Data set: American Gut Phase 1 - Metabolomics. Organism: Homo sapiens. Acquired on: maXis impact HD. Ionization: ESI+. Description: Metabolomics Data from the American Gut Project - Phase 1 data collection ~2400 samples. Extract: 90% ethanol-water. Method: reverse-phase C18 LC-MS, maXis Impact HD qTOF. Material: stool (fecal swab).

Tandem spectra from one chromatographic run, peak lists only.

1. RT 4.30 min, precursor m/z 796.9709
Mass | 796.966 | 353.215 | 309.193 | 265.164 | 243.153 | 221.139 | 199.127 | 190.120 | 177.112 | 175.096 | 168.107 | 166.090 | 155.100 | 146.093 | 144.077 | 133.085 | 131.070 | 124.081 | 117.090 | 102.066 | 89.058 | 87.043
Relative | 10 | 7 | 8 | 18 | 17 | 27 | 15 | 8 | 64 | 8 | 8 | 8 | 11 | 14 | 12 | 100 | 7 | 24 | 15 | 14 | 84 | 13

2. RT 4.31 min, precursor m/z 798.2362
Mass | 353.218 | 309.190 | 287.176 | 265.165 | 243.151 | 221.139 | 212.134 | 199.126 | 190.121 | 177.112 | 175.096 | 168.107 | 155.100 | 146.093 | 134.089 | 133.086 | 124.080 | 117.091 | 102.067 | 89.059 | 87.042 | 80.053
Relative | 8 | 11 | 7 | 22 | 25 | 43 | 8 | 19 | 11 | 81 | 8 | 14 | 17 | 17 | 7 | 100 | 19 | 14 | 13 | 61 | 17 | 8

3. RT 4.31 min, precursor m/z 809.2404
Mass | 807.725 | 806.741 | 309.191 | 265.164 | 243.152 | 221.139 | 212.134 | 199.125 | 177.112 | 175.096 | 168.108 | 166.090 | 155.099 | 146.094 | 133.085 | 131.070 | 124.080 | 117.090 | 102.066 | 89.058 | 87.043 | 80.053
Relative | 12 | 9 | 8 | 21 | 18 | 38 | 9 | 17 | 60 | 8 | 9 | 11 | 14 | 16 | 100 | 10 | 31 | 14 | 19 | 74 | 23 | 13

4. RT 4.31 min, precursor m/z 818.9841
Mass | 818.984 | 265.165 | 243.154 | 232.130 | 221.139 | 210.117 | 199.125 | 190.120 | 188.103 | 178.115 | 177.113 | 168.109 | 166.090 | 155.100 | 146.094 | 144.078 | 133.086 | 124.081 | 117.090 | 102.067 | 89.058 | 87.042
Relative | 17 | 18 | 14 | 8 | 29 | 10 | 16 | 11 | 9 | 9 | 53 | 9 | 14 | 9 | 14 | 10 | 100 | 16 | 12 | 16 | 73 | 23

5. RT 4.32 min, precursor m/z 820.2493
Mass | 818.734 | 817.746 | 309.189 | 265.164 | 243.152 | 221.139 | 199.125 | 190.120 | 188.104 | 177.112 | 175.096 | 168.106 | 166.090 | 155.099 | 146.093 | 133.085 | 131.069 | 124.080 | 117.091 | 102.067 | 89.058 | 87.043
Relative | 9 | 11 | 10 | 27 | 26 | 48 | 21 | 13 | 10 | 85 | 8 | 11 | 9 | 21 | 20 | 100 | 9 | 18 | 16 | 14 | 83 | 19

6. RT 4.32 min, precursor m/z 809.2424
Mass | 309.191 | 287.178 | 265.166 | 243.152 | 221.138 | 212.133 | 199.125 | 190.121 | 177.112 | 175.096 | 168.106 | 166.091 | 155.099 | 146.094 | 134.088 | 133.085 | 124.080 | 117.090 | 102.067 | 89.058 | 87.043 | 80.053
Relative | 11 | 10 | 25 | 22 | 38 | 12 | 27 | 10 | 72 | 9 | 15 | 9 | 20 | 18 | 9 | 100 | 25 | 15 | 13 | 92 | 23 | 13

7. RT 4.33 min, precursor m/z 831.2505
Mass | 829.733 | 829.006 | 309.188 | 265.165 | 243.152 | 221.139 | 212.134 | 199.126 | 190.120 | 177.112 | 166.091 | 161.119 | 155.098 | 146.093 | 144.077 | 134.089 | 133.085 | 124.079 | 117.090 | 102.066 | 89.058 | 87.043
Relative | 10 | 8 | 10 | 13 | 15 | 35 | 7 | 20 | 7 | 73 | 10 | 8 | 11 | 15 | 8 | 8 | 100 | 21 | 12 | 10 | 83 | 18

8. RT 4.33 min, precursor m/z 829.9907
Mass | 397.245 | 309.191 | 265.165 | 243.152 | 221.138 | 199.126 | 190.120 | 177.112 | 175.097 | 168.107 | 166.090 | 155.099 | 146.094 | 133.085 | 131.069 | 124.081 | 117.090 | 113.059 | 102.067 | 89.058 | 87.043 | 80.054
Relative | 7 | 8 | 19 | 16 | 35 | 16 | 8 | 67 | 7 | 8 | 7 | 15 | 15 | 100 | 9 | 25 | 11 | 9 | 15 | 83 | 22 | 15

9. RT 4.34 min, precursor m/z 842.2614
Mass | 840.743 | 839.753 | 309.190 | 287.177 | 265.165 | 243.153 | 221.138 | 212.132 | 199.126 | 190.120 | 177.112 | 175.096 | 168.106 | 155.099 | 146.093 | 133.085 | 131.069 | 124.081 | 117.090 | 102.067 | 89.058 | 87.043
Relative | 10 | 8 | 11 | 8 | 25 | 19 | 51 | 9 | 24 | 10 | 72 | 10 | 13 | 17 | 13 | 100 | 11 | 16 | 19 | 10 | 74 | 18

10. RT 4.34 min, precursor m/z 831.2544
Mass | 828.494 | 309.191 | 287.178 | 265.165 | 243.151 | 221.138 | 212.133 | 199.128 | 190.120 | 178.116 | 177.111 | 175.094 | 155.100 | 146.094 | 144.078 | 133.086 | 124.080 | 117.091 | 102.067 | 89.058 | 87.043 | 80.053
Relative | 7 | 10 | 9 | 25 | 19 | 28 | 7 | 17 | 6 | 7 | 58 | 8 | 15 | 14 | 9 | 100 | 20 | 10 | 13 | 81 | 24 | 9

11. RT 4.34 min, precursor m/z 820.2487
Mass | 441.262 | 353.221 | 309.192 | 265.165 | 243.150 | 221.138 | 199.126 | 177.111 | 168.105 | 166.087 | 161.117 | 155.098 | 146.093 | 134.088 | 133.085 | 131.068 | 124.079 | 117.092 | 102.066 | 89.058 | 87.042 | 80.053
Relative | 7 | 6 | 12 | 22 | 14 | 24 | 12 | 52 | 7 | 7 | 6 | 22 | 15 | 6 | 100 | 9 | 22 | 11 | 13 | 76 | 22 | 9

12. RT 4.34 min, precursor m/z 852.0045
Mass | 852.000 | 353.214 | 309.191 | 287.179 | 265.165 | 243.151 | 221.139 | 199.126 | 190.120 | 177.111 | 166.090 | 155.099 | 146.094 | 144.076 | 133.086 | 131.069 | 124.080 | 117.090 | 102.067 | 89.058 | 87.043 | 80.053
Relative | 13 | 9 | 15 | 8 | 24 | 24 | 34 | 18 | 7 | 61 | 9 | 11 | 13 | 9 | 100 | 9 | 26 | 17 | 13 | 76 | 20 | 8

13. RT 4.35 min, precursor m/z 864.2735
Mass | 862.019 | 861.766 | 353.216 | 309.191 | 287.179 | 265.165 | 243.152 | 221.139 | 212.134 | 199.126 | 190.122 | 177.112 | 168.108 | 155.099 | 146.094 | 133.085 | 131.069 | 124.081 | 117.090 | 102.067 | 89.058 | 87.043
Relative | 13 | 13 | 10 | 17 | 9 | 34 | 21 | 46 | 9 | 22 | 12 | 79 | 11 | 16 | 18 | 100 | 13 | 18 | 20 | 13 | 81 | 16

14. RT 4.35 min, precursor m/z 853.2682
Mass | 851.008 | 353.218 | 309.188 | 287.178 | 265.166 | 243.152 | 221.139 | 199.125 | 177.112 | 175.094 | 168.108 | 155.100 | 146.094 | 144.077 | 134.088 | 133.085 | 131.070 | 124.079 | 117.090 | 102.067 | 89.058 | 87.042
Relative | 7 | 8 | 9 | 9 | 20 | 16 | 28 | 12 | 47 | 6 | 6 | 8 | 14 | 7 | 7 | 100 | 8 | 15 | 11 | 16 | 80 | 19

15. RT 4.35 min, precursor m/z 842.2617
Mass | 840.747 | 309.190 | 265.164 | 243.151 | 221.138 | 219.125 | 212.132 | 199.126 | 190.119 | 177.113 | 175.096 | 155.099 | 146.095 | 144.077 | 133.085 | 131.069 | 124.079 | 117.090 | 113.058 | 102.067 | 89.058 | 87.042
Relative | 7 | 8 | 19 | 20 | 30 | 7 | 7 | 12 | 6 | 55 | 6 | 8 | 9 | 6 | 100 | 9 | 22 | 21 | 9 | 15 | 70 | 19

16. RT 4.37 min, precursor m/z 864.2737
Mass | 862.751 | 287.176 | 265.166 | 243.154 | 221.138 | 219.123 | 212.130 | 199.126 | 190.122 | 177.112 | 175.096 | 168.106 | 155.100 | 146.094 | 144.077 | 133.086 | 124.080 | 117.091 | 113.061 | 102.066 | 89.058 | 87.042
Relative | 10 | 9 | 29 | 21 | 28 | 7 | 7 | 12 | 8 | 70 | 8 | 10 | 26 | 19 | 13 | 100 | 22 | 25 | 11 | 20 | 89 | 29

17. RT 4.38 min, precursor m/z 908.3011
Mass | 906.782 | 906.048 | 353.218 | 265.164 | 243.152 | 221.139 | 199.125 | 190.119 | 188.102 | 177.112 | 155.100 | 146.093 | 144.077 | 134.090 | 133.085 | 131.068 | 124.081 | 117.090 | 102.067 | 89.059 | 87.042 | 80.053
Relative | 10 | 16 | 7 | 18 | 17 | 27 | 11 | 7 | 9 | 52 | 9 | 12 | 7 | 8 | 100 | 8 | 19 | 10 | 18 | 80 | 18 | 7

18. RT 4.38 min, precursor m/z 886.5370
Mass | 885.010 | 884.773 | 884.030 | 883.788 | 883.524 | 397.240 | 265.164 | 243.152 | 221.139 | 199.126 | 177.112 | 175.095 | 155.099 | 146.094 | 134.090 | 133.085 | 124.080 | 117.089 | 102.065 | 89.058 | 87.043 | 80.053
Relative | 13 | 11 | 10 | 13 | 9 | 10 | 30 | 18 | 35 | 14 | 75 | 9 | 11 | 11 | 11 | 100 | 22 | 11 | 14 | 77 | 18 | 11

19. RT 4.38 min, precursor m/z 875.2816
Mass | 873.769 | 873.026 | 485.298 | 353.215 | 309.190 | 265.164 | 243.151 | 232.131 | 221.139 | 219.116 | 199.125 | 177.111 | 168.109 | 155.098 | 146.094 | 133.085 | 124.081 | 117.089 | 102.066 | 89.058 | 87.042 | 80.053
Relative | 9 | 8 | 8 | 14 | 11 | 25 | 18 | 7 | 28 | 8 | 11 | 45 | 12 | 11 | 17 | 100 | 23 | 8 | 17 | 58 | 15 | 9

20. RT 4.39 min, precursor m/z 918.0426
Mass | 918.037 | 353.218 | 309.190 | 265.165 | 243.154 | 221.138 | 199.126 | 190.121 | 188.103 | 177.112 | 155.099 | 146.093 | 144.077 | 133.085 | 131.069 | 124.080 | 117.090 | 113.058 | 102.067 | 89.058 | 87.043 | 80.053
Relative | 11 | 6 | 13 | 11 | 15 | 20 | 11 | 9 | 6 | 53 | 7 | 11 | 13 | 100 | 10 | 13 | 14 | 6 | 15 | 69 | 22 | 9

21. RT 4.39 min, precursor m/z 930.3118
Mass | 928.797 | 928.573 | 928.311 | 928.051 | 927.805 | 353.216 | 309.190 | 287.182 | 265.163 | 243.152 | 221.139 | 199.126 | 190.121 | 177.111 | 155.099 | 146.094 | 144.078 | 133.085 | 124.080 | 117.089 | 89.058 | 87.042
Relative | 20 | 11 | 17 | 16 | 17 | 11 | 14 | 14 | 26 | 18 | 38 | 15 | 15 | 65 | 16 | 13 | 12 | 100 | 17 | 16 | 60 | 15

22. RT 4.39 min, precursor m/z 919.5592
Mass | 918.042 | 917.797 | 917.059 | 916.815 | 916.548 | 309.193 | 265.164 | 243.151 | 232.128 | 221.137 | 190.118 | 177.113 | 175.092 | 166.089 | 155.099 | 146.094 | 133.085 | 124.080 | 117.091 | 102.067 | 89.058 | 87.042
Relative | 19 | 9 | 11 | 12 | 12 | 11 | 16 | 8 | 9 | 26 | 7 | 51 | 9 | 11 | 8 | 13 | 100 | 22 | 17 | 7 | 73 | 17

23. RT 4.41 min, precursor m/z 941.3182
Mass | 939.804 | 939.555 | 939.318 | 939.067 | 938.804 | 938.568 | 309.193 | 287.178 | 265.163 | 243.153 | 221.139 | 199.125 | 177.111 | 168.107 | 155.098 | 146.093 | 133.085 | 124.081 | 117.089 | 102.068 | 89.058 | 87.042
Relative | 14 | 9 | 17 | 25 | 10 | 7 | 15 | 9 | 14 | 20 | 29 | 16 | 55 | 9 | 7 | 13 | 100 | 23 | 12 | 8 | 60 | 22

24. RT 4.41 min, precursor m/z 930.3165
Mass | 928.772 | 928.307 | 928.066 | 353.219 | 265.165 | 243.154 | 222.141 | 221.140 | 212.133 | 199.127 | 190.121 | 177.112 | 175.095 | 146.095 | 133.085 | 131.073 | 124.080 | 117.087 | 102.066 | 89.058 | 87.043 | 80.054
Relative | 7 | 7 | 7 | 6 | 17 | 19 | 7 | 24 | 8 | 12 | 9 | 61 | 9 | 15 | 100 | 11 | 19 | 8 | 12 | 75 | 34 | 8

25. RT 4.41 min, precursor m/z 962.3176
Mass | 962.319 | 960.587 | 959.849 | 309.191 | 265.163 | 243.153 | 221.136 | 199.123 | 188.101 | 177.111 | 175.095 | 166.090 | 155.099 | 146.093 | 144.076 | 133.085 | 131.069 | 124.082 | 117.092 | 102.066 | 89.058 | 87.042
Relative | 22 | 18 | 11 | 17 | 11 | 10 | 24 | 9 | 10 | 47 | 9 | 15 | 11 | 16 | 20 | 100 | 11 | 16 | 10 | 16 | 80 | 39

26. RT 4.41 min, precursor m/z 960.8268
Mass | 960.835 | 956.824 | 353.212 | 309.192 | 265.169 | 243.151 | 221.141 | 199.126 | 191.768 | 190.118 | 177.113 | 168.109 | 166.089 | 157.084 | 144.075 | 133.085 | 124.080 | 117.089 | 102.068 | 89.058 | 87.043 | 80.053
Relative | 6 | 8 | 8 | 9 | 13 | 7 | 24 | 7 | 7 | 14 | 46 | 8 | 14 | 7 | 11 | 100 | 21 | 7 | 10 | 52 | 25 | 9

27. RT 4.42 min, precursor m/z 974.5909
Mass | 973.078 | 972.090 | 971.588 | 970.576 | 309.185 | 265.164 | 243.154 | 221.141 | 199.126 | 177.112 | 175.096 | 166.090 | 146.094 | 134.089 | 133.085 | 131.070 | 124.080 | 117.090 | 113.058 | 102.067 | 89.058 | 87.044
Relative | 17 | 15 | 10 | 15 | 9 | 20 | 11 | 15 | 11 | 58 | 13 | 15 | 12 | 10 | 100 | 18 | 23 | 12 | 12 | 16 | 68 | 13

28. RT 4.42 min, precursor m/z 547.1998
Mass | 221.139 | 199.126 | 190.120 | 188.104 | 177.112 | 175.095 | 168.107 | 166.090 | 155.098 | 146.094 | 144.075 | 134.088 | 133.085 | 131.068 | 124.080 | 117.091 | 111.073 | 102.067 | 90.061 | 89.058 | 87.043 | 80.053
Relative | 22 | 16 | 5 | 6 | 56 | 4 | 11 | 5 | 25 | 31 | 5 | 5 | 100 | 5 | 46 | 7 | 4 | 46 | 5 | 96 | 21 | 33

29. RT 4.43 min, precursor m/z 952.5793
Mass | 951.061 | 950.799 | 950.298 | 950.083 | 406.251 | 384.234 | 309.194 | 265.164 | 243.153 | 221.141 | 199.124 | 177.112 | 168.108 | 166.089 | 155.100 | 146.094 | 133.087 | 131.069 | 124.080 | 117.089 | 113.058 | 89.058
Relative | 22 | 21 | 12 | 26 | 10 | 11 | 11 | 15 | 20 | 57 | 23 | 67 | 14 | 16 | 20 | 27 | 96 | 16 | 21 | 17 | 17 | 100

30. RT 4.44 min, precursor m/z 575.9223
Mass | 265.164 | 243.150 | 221.139 | 210.116 | 199.125 | 190.120 | 188.104 | 177.112 | 168.107 | 166.090 | 155.099 | 146.093 | 144.077 | 134.089 | 133.085 | 131.069 | 124.080 | 117.089 | 102.067 | 89.058 | 87.043 | 80.053
Relative | 7 | 7 | 24 | 6 | 20 | 8 | 8 | 67 | 18 | 10 | 30 | 36 | 10 | 7 | 100 | 6 | 57 | 7 | 37 | 80 | 16 | 26

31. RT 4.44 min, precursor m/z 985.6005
Mass | 984.086 | 983.839 | 983.306 | 983.091 | 982.847 | 749.474 | 705.435 | 647.368 | 265.167 | 233.067 | 232.130 | 221.139 | 212.131 | 199.124 | 178.115 | 177.111 | 166.092 | 146.096 | 133.085 | 124.079 | 89.058 | 87.042
Relative | 22 | 16 | 10 | 25 | 9 | 13 | 10 | 9 | 29 | 12 | 12 | 18 | 11 | 15 | 13 | 54 | 13 | 10 | 100 | 30 | 89 | 15

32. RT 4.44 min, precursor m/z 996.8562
Mass | 995.323 | 995.086 | 994.830 | 994.595 | 994.345 | 994.091 | 993.858 | 993.590 | 254.148 | 243.151 | 221.138 | 199.124 | 178.118 | 177.111 | 168.108 | 134.087 | 133.086 | 131.071 | 124.082 | 102.067 | 89.057 | 87.042
Relative | 22 | 29 | 14 | 20 | 14 | 13 | 15 | 11 | 13 | 21 | 17 | 11 | 10 | 42 | 11 | 11 | 100 | 14 | 11 | 10 | 61 | 26

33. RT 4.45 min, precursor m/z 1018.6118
Mass | 1018.597 | 1017.109 | 1016.365 | 1016.104 | 1015.851 | 1012.114 | 988.753 | 881.546 | 796.302 | 397.249 | 375.235 | 345.873 | 289.160 | 243.153 | 221.140 | 177.112 | 166.086 | 133.085 | 124.078 | 117.091 | 89.059 | 87.046
Relative | 35 | 35 | 19 | 26 | 31 | 13 | 15 | 15 | 13 | 15 | 13 | 13 | 13 | 27 | 47 | 77 | 15 | 91 | 25 | 23 | 100 | 18

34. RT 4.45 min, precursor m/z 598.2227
Mass | 265.165 | 243.151 | 221.137 | 210.116 | 199.126 | 190.120 | 188.103 | 177.112 | 175.096 | 168.106 | 166.090 | 155.100 | 146.094 | 144.076 | 133.085 | 131.069 | 124.080 | 117.090 | 102.066 | 89.058 | 87.043 | 80.053
Relative | 10 | 7 | 19 | 7 | 17 | 7 | 7 | 62 | 6 | 25 | 10 | 22 | 34 | 11 | 100 | 6 | 49 | 9 | 39 | 97 | 23 | 23

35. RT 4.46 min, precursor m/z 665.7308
Mass | 265.165 | 243.151 | 232.128 | 221.140 | 212.134 | 199.125 | 190.121 | 177.112 | 175.098 | 168.106 | 166.091 | 155.099 | 146.093 | 144.077 | 133.085 | 131.069 | 124.080 | 117.091 | 102.067 | 89.058 | 87.043 | 80.053
Relative | 12 | 6 | 6 | 29 | 6 | 19 | 8 | 67 | 7 | 15 | 13 | 23 | 26 | 10 | 100 | 6 | 33 | 10 | 27 | 86 | 22 | 15

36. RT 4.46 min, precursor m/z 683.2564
Mass | 265.165 | 243.154 | 232.129 | 221.139 | 199.125 | 190.122 | 188.104 | 177.112 | 175.095 | 168.107 | 166.091 | 155.099 | 146.094 | 144.077 | 134.088 | 133.085 | 124.080 | 117.090 | 102.067 | 89.058 | 87.042 | 80.053
Relative | 10 | 11 | 8 | 22 | 19 | 11 | 9 | 51 | 7 | 15 | 9 | 21 | 27 | 9 | 8 | 100 | 40 | 11 | 20 | 69 | 16 | 15

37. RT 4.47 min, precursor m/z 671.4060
Mass | 265.162 | 254.141 | 243.152 | 221.138 | 199.126 | 190.120 | 188.103 | 177.112 | 168.109 | 166.089 | 155.100 | 146.094 | 144.077 | 134.088 | 133.086 | 131.069 | 124.080 | 117.089 | 102.067 | 89.058 | 87.042 | 80.053
Relative | 10 | 7 | 15 | 32 | 21 | 10 | 8 | 69 | 15 | 10 | 18 | 36 | 10 | 6 | 100 | 8 | 34 | 9 | 30 | 88 | 19 | 23

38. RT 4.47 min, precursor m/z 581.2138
Mass | 265.167 | 243.152 | 221.138 | 210.119 | 199.125 | 190.119 | 188.104 | 177.112 | 168.107 | 166.089 | 155.098 | 146.094 | 144.077 | 134.089 | 133.085 | 131.070 | 124.080 | 117.090 | 102.067 | 89.059 | 87.043 | 80.053
Relative | 6 | 8 | 30 | 6 | 22 | 14 | 9 | 51 | 25 | 9 | 29 | 32 | 9 | 6 | 100 | 11 | 53 | 8 | 40 | 88 | 19 | 30

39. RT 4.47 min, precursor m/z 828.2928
Mass | 265.164 | 254.145 | 243.154 | 234.152 | 221.138 | 212.134 | 210.116 | 199.124 | 188.101 | 177.112 | 166.090 | 155.100 | 146.094 | 134.087 | 133.085 | 131.070 | 124.082 | 117.088 | 102.068 | 89.058 | 87.042 | 80.053
Relative | 12 | 8 | 10 | 7 | 27 | 11 | 9 | 18 | 15 | 44 | 8 | 11 | 13 | 9 | 100 | 11 | 19 | 7 | 12 | 89 | 25 | 14

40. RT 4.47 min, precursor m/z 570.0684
Mass | 309.191 | 265.163 | 254.142 | 243.151 | 221.139 | 199.122 | 190.120 | 188.101 | 177.111 | 175.094 | 168.105 | 166.092 | 155.098 | 146.094 | 144.076 | 133.086 | 124.080 | 111.075 | 102.067 | 89.058 | 87.042 | 80.053
Relative | 5 | 8 | 6 | 8 | 24 | 12 | 5 | 7 | 43 | 5 | 14 | 5 | 16 | 25 | 9 | 96 | 45 | 6 | 29 | 100 | 25 | 24

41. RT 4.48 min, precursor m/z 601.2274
Mass | 265.165 | 243.152 | 221.139 | 210.117 | 199.125 | 190.120 | 188.105 | 177.112 | 175.095 | 168.107 | 166.091 | 155.099 | 146.093 | 144.076 | 133.085 | 131.070 | 124.080 | 117.090 | 102.067 | 89.058 | 87.042 | 80.053
Relative | 6 | 8 | 25 | 10 | 22 | 8 | 8 | 56 | 6 | 22 | 8 | 20 | 36 | 12 | 100 | 9 | 45 | 9 | 35 | 81 | 18 | 22

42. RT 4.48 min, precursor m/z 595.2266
Mass | 265.165 | 243.151 | 221.138 | 199.126 | 190.121 | 188.102 | 178.114 | 177.111 | 168.106 | 166.090 | 155.099 | 146.094 | 144.075 | 133.085 | 131.070 | 124.080 | 117.090 | 102.067 | 90.060 | 89.058 | 87.043 | 80.053
Relative | 8 | 8 | 26 | 20 | 14 | 7 | 7 | 65 | 14 | 10 | 31 | 32 | 12 | 99 | 10 | 50 | 10 | 39 | 8 | 100 | 28 | 24

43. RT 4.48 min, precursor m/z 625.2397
Mass | 623.031 | 622.029 | 540.007 | 477.989 | 243.151 | 232.130 | 221.139 | 199.126 | 190.120 | 188.105 | 177.112 | 168.107 | 166.092 | 155.100 | 146.093 | 144.076 | 133.086 | 124.080 | 102.067 | 89.058 | 87.042 | 80.053
Relative | 24 | 100 | 11 | 4 | 4 | 4 | 15 | 9 | 4 | 5 | 27 | 8 | 6 | 6 | 10 | 6 | 42 | 19 | 14 | 40 | 9 | 12

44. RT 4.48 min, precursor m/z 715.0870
Mass | 309.185 | 265.164 | 243.153 | 232.131 | 221.139 | 212.133 | 210.116 | 199.129 | 188.101 | 177.111 | 175.097 | 168.106 | 155.098 | 146.094 | 144.075 | 133.085 | 124.080 | 117.090 | 102.067 | 89.058 | 87.043 | 80.054
Relative | 7 | 16 | 17 | 6 | 37 | 10 | 8 | 12 | 16 | 82 | 8 | 15 | 22 | 25 | 7 | 100 | 44 | 9 | 29 | 83 | 19 | 20

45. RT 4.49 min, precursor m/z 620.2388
Mass | 540.006 | 475.993 | 393.971 | 265.166 | 243.151 | 221.138 | 210.116 | 199.125 | 190.120 | 177.112 | 168.107 | 166.090 | 155.099 | 146.094 | 144.078 | 134.090 | 133.086 | 124.080 | 102.067 | 89.058 | 87.042 | 80.053
Relative | 16 | 10 | 10 | 10 | 14 | 36 | 10 | 24 | 11 | 78 | 20 | 14 | 25 | 52 | 9 | 9 | 100 | 51 | 49 | 73 | 19 | 17

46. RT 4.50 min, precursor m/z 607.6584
Mass | 265.165 | 243.156 | 221.137 | 210.119 | 199.126 | 193.118 | 190.120 | 188.104 | 177.111 | 168.105 | 166.091 | 155.099 | 146.093 | 134.088 | 133.085 | 124.081 | 117.088 | 102.067 | 90.062 | 89.058 | 87.042 | 80.053
Relative | 13 | 10 | 28 | 7 | 24 | 7 | 13 | 14 | 64 | 14 | 7 | 19 | 36 | 10 | 93 | 40 | 5 | 29 | 8 | 100 | 24 | 19

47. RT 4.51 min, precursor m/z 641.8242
Mass | 525.288 | 353.212 | 243.156 | 221.136 | 199.126 | 188.105 | 178.120 | 177.112 | 168.106 | 166.091 | 155.098 | 146.094 | 144.077 | 134.087 | 133.086 | 131.069 | 124.080 | 117.090 | 102.066 | 89.058 | 87.042 | 80.053
Relative | 8 | 11 | 10 | 32 | 17 | 15 | 9 | 48 | 29 | 9 | 25 | 27 | 11 | 8 | 76 | 11 | 54 | 9 | 32 | 100 | 21 | 19

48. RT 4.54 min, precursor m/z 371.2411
Mass | 371.242 | 369.191 | 350.976 | 346.125 | 339.996 | 333.412 | 333.027 | 311.191 | 291.122 | 273.019 | 246.226 | 205.014 | 190.097 | 189.057 | 186.012 | 183.115 | 177.125 | 171.049 | 165.103 | 149.130 | 139.112 | 115.052
Relative | 100 | 23 | 10 | 8 | 13 | 12 | 9 | 9 | 10 | 8 | 11 | 9 | 8 | 10 | 8 | 8 | 10 | 11 | 8 | 9 | 10 | 8

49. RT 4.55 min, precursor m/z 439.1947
Mass | 439.198 | 432.180 | 415.188 | 410.226 | 401.058 | 399.148 | 397.134 | 390.255 | 379.175 | 355.213 | 321.162 | 319.167 | 297.180 | 278.156 | 253.112 | 177.126 | 157.121 | 143.108 | 133.106 | 133.089 | 81.035 | 76.036
Relative | 100 | 6 | 5 | 6 | 6 | 6 | 8 | 6 | 16 | 5 | 5 | 8 | 5 | 6 | 6 | 10 | 16 | 6 | 6 | 5 | 6 | 6

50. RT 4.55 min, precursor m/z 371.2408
Mass | 371.239 | 369.221 | 343.177 | 329.191 | 324.227 | 323.284 | 313.825 | 313.172 | 290.938 | 287.945 | 280.279 | 233.060 | 227.930 | 223.093 | 194.131 | 184.991 | 181.085 | 177.134 | 157.829 | 147.112 | 136.122 | 87.045
Relative | 100 | 9 | 6 | 6 | 7 | 6 | 7 | 6 | 5 | 7 | 7 | 6 | 7 | 5 | 5 | 6 | 8 | 6 | 7 | 6 | 6 | 7

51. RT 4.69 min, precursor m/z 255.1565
Mass | 255.159 | 239.155 | 231.866 | 218.930 | 213.145 | 208.203 | 199.096 | 195.129 | 194.992 | 174.911 | 167.004 | 151.865 | 149.941 | 97.990 | 89.057
Relative | 100 | 11 | 6 | 3 | 3 | 3 | 5 | 5 | 4 | 3 | 3 | 3 | 3 | 5 | 11

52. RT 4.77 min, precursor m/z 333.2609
Mass | 331.213 | 298.268 | 298.202 | 297.249 | 280.235 | 279.234 | 243.209 | 183.138 | 172.147 | 169.125 | 168.147 | 153.128 | 135.115 | 135.087 | 133.099 | 128.117 | 127.111 | 121.103 | 114.098 | 109.096 | 95.084 | 85.100
Relative | 16 | 14 | 9 | 18 | 27 | 100 | 19 | 30 | 12 | 9 | 8 | 18 | 9 | 12 | 17 | 10 | 14 | 16 | 10 | 10 | 10 | 15

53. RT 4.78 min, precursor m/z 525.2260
Mass | 525.231 | 523.136 | 521.135 | 515.404 | 465.205 | 405.195 | 345.168 | 321.771 | 265.171 | 241.169 | 229.203 | 225.127 | 203.143 | 203.100 | 188.100 | 166.089 | 162.134 | 157.093 | 145.101 | 133.101 | 121.103 | 87.042
Relative | 100 | 5 | 6 | 5 | 12 | 7 | 6 | 7 | 5 | 6 | 5 | 6 | 6 | 4 | 5 | 5 | 6 | 5 | 6 | 8 | 8 | 5

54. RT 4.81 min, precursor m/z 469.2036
Mass | 469.208 | 467.215 | 428.179 | 425.261 | 421.314 | 410.185 | 409.188 | 409.159 | 403.149 | 385.158 | 371.245 | 365.126 | 349.166 | 330.883 | 309.978 | 226.189 | 185.043 | 148.121 | 147.115 | 143.105 | 103.076 | 101.056
Relative | 100 | 17 | 6 | 7 | 6 | 13 | 11 | 7 | 12 | 6 | 7 | 6 | 22 | 8 | 7 | 6 | 6 | 6 | 13 | 8 | 8 | 8

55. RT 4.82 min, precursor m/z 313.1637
Mass | 313.161 | 311.224 | 311.155 | 293.170 | 281.185 | 277.166 | 275.032 | 257.126 | 256.936 | 255.116 | 254.192 | 239.843 | 237.101 | 237.075 | 234.225 | 231.223 | 209.111 | 152.117 | 152.073 | 97.066 | 83.045
Relative | 100 | 4 | 3 | 4 | 6 | 3 | 4 | 3 | 4 | 5 | 3 | 3 | 4 | 6 | 3 | 5 | 12 | 5 | 5 | 8 | 4

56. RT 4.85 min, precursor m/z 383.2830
Mass | 366.260 | 365.254 | 172.142 | 171.138
Relative | 4 | 13 | 16 | 100

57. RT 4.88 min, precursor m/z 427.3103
Mass | 410.280 | 409.279 | 172.141 | 171.138 | 89.058
Relative | 4 | 14 | 16 | 100 | 3

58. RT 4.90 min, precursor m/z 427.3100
Mass | 410.276 | 409.277 | 172.141 | 171.138
Relative | 4 | 11 | 9 | 100

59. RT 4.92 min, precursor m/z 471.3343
Mass | 471.338 | 454.312 | 453.307 | 172.140 | 171.138 | 133.085 | 89.059
Relative | 4 | 6 | 16 | 13 | 100 | 3 | 3

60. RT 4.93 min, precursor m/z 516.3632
Mass | 514.359 | 498.334 | 497.332 | 172.141 | 171.138 | 133.085 | 89.058
Relative | 21 | 4 | 17 | 12 | 100 | 4 | 4

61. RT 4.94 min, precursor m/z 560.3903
Mass | 558.385 | 542.361 | 541.357 | 172.141 | 171.138 | 133.086 | 89.058
Relative | 37 | 4 | 17 | 11 | 100 | 6 | 6

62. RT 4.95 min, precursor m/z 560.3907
Mass | 558.386 | 542.363 | 541.359 | 172.141 | 171.138 | 133.085 | 89.058
Relative | 36 | 5 | 17 | 13 | 100 | 5 | 5

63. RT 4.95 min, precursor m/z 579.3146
Mass | 579.314 | 577.552 | 577.320 | 576.323 | 559.240 | 519.020 | 502.313 | 496.539 | 484.477 | 483.291 | 421.210 | 407.190 | 401.286 | 379.284 | 312.166 | 268.142 | 259.126 | 185.119 | 171.139 | 146.095 | 133.087
Relative | 100 | 3 | 81 | 7 | 3 | 3 | 3 | 3 | 3 | 4 | 3 | 3 | 5 | 3 | 4 | 5 | 3 | 3 | 22 | 3 | 5
